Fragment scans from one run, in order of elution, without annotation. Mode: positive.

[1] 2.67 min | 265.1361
strong (>30%): 111.045 143.083 151.075 159.079 159.116 163.058 172.094 173.095 181.042 187.108 193.087 197.094 217.054 231.086 231.119 247.142
medium (5-30%): 169.090 262.884

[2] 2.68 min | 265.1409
strong (>30%): 265.139
medium (5-30%): 99.048 158.071 183.099 185.136 199.111 206.081 225.118 230.111 243.131 246.126 247.127 249.116 249.148 261.116 263.130
weak (<5%): 192.844 193.071

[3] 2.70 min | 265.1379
strong (>30%): 111.045 123.050 144.118 159.118 175.073 176.080 183.101 189.098 193.084 199.107 218.124 219.092 231.121 245.066 247.135 248.102 249.110
medium (5-30%): 201.128

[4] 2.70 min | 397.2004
strong (>30%): 164.077 229.152 239.134 241.103 266.104 267.125 351.202 379.168 379.186 395.174
medium (5-30%): 95.048 205.103 212.082 220.111 281.102 296.123 324.151 382.139

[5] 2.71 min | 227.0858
strong (>30%): 167.070 209.081
medium (5-30%): 121.062 124.091 136.079 137.060 138.068 139.073 149.059 150.065 162.132 165.057 168.077 177.055 181.101 182.063 209.159 211.136

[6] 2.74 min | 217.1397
strong (>30%): 217.144
medium (5-30%): 93.070 113.961 125.062 125.094 129.054 153.069 153.090 155.070 157.068 171.064 174.059 180.142 182.091 191.151 198.151 199.138 200.135

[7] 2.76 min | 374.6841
strong (>30%): 167.082 233.094 244.165
medium (5-30%): 104.055 129.102 147.117 167.044 168.083 185.090 215.084 217.135 226.153 243.079 245.130 245.167 246.167 261.088 340.138

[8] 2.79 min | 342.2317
strong (>30%): 211.145 229.154
medium (5-30%): 111.078 132.098 155.059 173.059 181.048 212.139 225.071 230.156 264.115 267.157 281.114 305.162 323.142 324.220 340.144 340.191

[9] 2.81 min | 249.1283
strong (>30%): 157.084 167.107 175.099 213.113 231.124
medium (5-30%): 83.088 111.081 129.096 168.111 177.108 185.116 186.121 195.105 196.107 214.111 232.126
weak (<5%): 93.066 107.082

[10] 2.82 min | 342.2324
strong (>30%): 229.153
medium (5-30%): 123.036 129.060 129.092 132.103 147.044 163.074 169.049 181.040 183.153 199.054 211.143 230.149 245.181 246.077 306.179 325.115 340.201

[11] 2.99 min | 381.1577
strong (>30%): 345.142 363.155
medium (5-30%): 139.048 167.101 195.101 229.050 237.064 253.093 261.117 275.132 299.143 303.123 303.158 305.145 319.162 328.143 346.148 364.154

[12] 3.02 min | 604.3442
strong (>30%): 587.322 588.326
medium (5-30%): 96.050 133.080 167.066 173.082 177.113 205.112 213.168 221.139 229.157 243.160 291.135 345.092 364.185 437.248 587.241 589.338

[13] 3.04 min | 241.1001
strong (>30%): 101.058 143.100 147.117 165.089 167.069 173.070 178.137 182.052 195.053 205.080 206.124 207.140 223.125 223.206 224.080 225.161 239.088 239.111

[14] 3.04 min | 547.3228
strong (>30%): 133.085 177.111
medium (5-30%): 134.084 202.115 221.147 229.154 239.148 265.162 283.175 285.128 307.140 327.133 353.215 415.244 430.168 441.271 459.272 503.307

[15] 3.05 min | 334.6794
strong (>30%): 167.073 201.123 229.152 317.160
medium (5-30%): 151.097 155.114 183.148 184.106 197.121 202.125 207.095 212.101 215.126 229.117 240.137 243.109 244.127 264.137

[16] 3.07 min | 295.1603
strong (>30%): 139.050
medium (5-30%): 81.068 97.063 97.100 111.046 121.042 121.100 133.047 139.109 152.016 170.054 181.051 209.114 209.128 211.034 220.205 231.102 277.157

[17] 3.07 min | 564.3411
strong (>30%): 181.046 267.159 277.154 547.329 548.336
medium (5-30%): 89.048 125.096 133.085 177.114 191.070 283.130 283.171 285.132 301.095 321.096 323.150 341.156 346.115

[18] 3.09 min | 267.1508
strong (>30%): 249.110
medium (5-30%): 99.045 187.076 249.143 250.121
weak (<5%): 137.135 147.087 153.093 159.079 161.095 191.106 203.076 209.081 209.113 231.138 237.105 249.070 251.163

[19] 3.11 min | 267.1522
strong (>30%): 249.112
medium (5-30%): 157.063 159.075 207.100 231.099 231.133 249.148 250.115
weak (<5%): 151.076 161.058 161.100 163.077 199.078 207.126 213.128 233.152 247.153 251.119

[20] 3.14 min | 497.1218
strong (>30%): 181.050 267.155
medium (5-30%): 165.042 173.124 182.040 183.051 187.101 199.060 228.145 238.096 253.138 265.138 268.161 325.088 343.098 343.110 344.113
weak (<5%): 97.026

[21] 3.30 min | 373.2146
strong (>30%): 211.168
medium (5-30%): 109.101 135.118 175.146 193.158 211.135 212.175
weak (<5%): 89.058 123.117 133.084 153.095 189.115 209.153 217.107

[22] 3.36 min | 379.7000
strong (>30%): 99.044 102.053 118.087 137.060 171.112 217.137 245.125 268.164 319.122 344.181 345.182 361.199
medium (5-30%): 89.056 182.127 226.044 227.105 326.137 363.230

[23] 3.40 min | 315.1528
strong (>30%): 107.048 133.064 191.106 297.146
medium (5-30%): 108.051 134.069 149.059 165.087 171.122 177.089 279.116 279.151 298.154
weak (<5%): 109.050 135.066 163.039 173.134 185.102

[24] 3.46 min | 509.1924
strong (>30%): 181.051
medium (5-30%): 182.051 199.057 325.087 343.102 344.107
weak (<5%): 89.064 148.075 181.009 184.079 203.070 217.152 231.098 233.080 277.176 301.089 307.191

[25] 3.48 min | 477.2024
strong (>30%): 279.138 297.149
medium (5-30%): 99.043 107.052 165.067 203.087 209.103 223.080 233.097 237.083 238.098 261.128 279.080 280.140 298.155 305.133 311.151 315.148

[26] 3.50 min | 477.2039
strong (>30%): 279.134 297.148
medium (5-30%): 131.072 133.085 199.060 199.097 211.070 225.093 233.124 237.091 251.107 261.130 267.123 280.143 298.150 299.158 341.112 457.223

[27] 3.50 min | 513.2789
strong (>30%): 245.113
medium (5-30%): 171.147 199.144 246.114 267.120 342.181
weak (<5%): 172.154 191.141 195.098 200.147 217.135 227.100 247.116 343.185 373.173 414.218 414.719 455.256

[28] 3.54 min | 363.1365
strong (>30%): 167.070
medium (5-30%): 168.076 169.069 181.079 189.071 191.065 291.198 313.102 333.127 345.131
weak (<5%): 167.036 182.071 195.033 239.078 239.123 249.106 251.143 283.061

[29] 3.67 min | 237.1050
strong (>30%): 237.108
weak (<5%): 163.081 178.087 191.105 195.096 196.106 199.071 211.099 220.134 235.076

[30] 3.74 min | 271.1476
strong (>30%): 231.166 253.143
medium (5-30%): 81.051 105.032 105.069 109.106 123.115 131.086 133.112 151.112 157.062 171.100 179.116 181.053 200.083 208.099 212.163 225.146

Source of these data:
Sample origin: Mus musculus
MS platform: maXis
Preparation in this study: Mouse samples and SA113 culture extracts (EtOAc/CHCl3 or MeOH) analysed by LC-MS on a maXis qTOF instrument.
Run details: group: G3
Title: Staphylococcus aureus SA113 - Mice atopic dermatitis experiments
Repository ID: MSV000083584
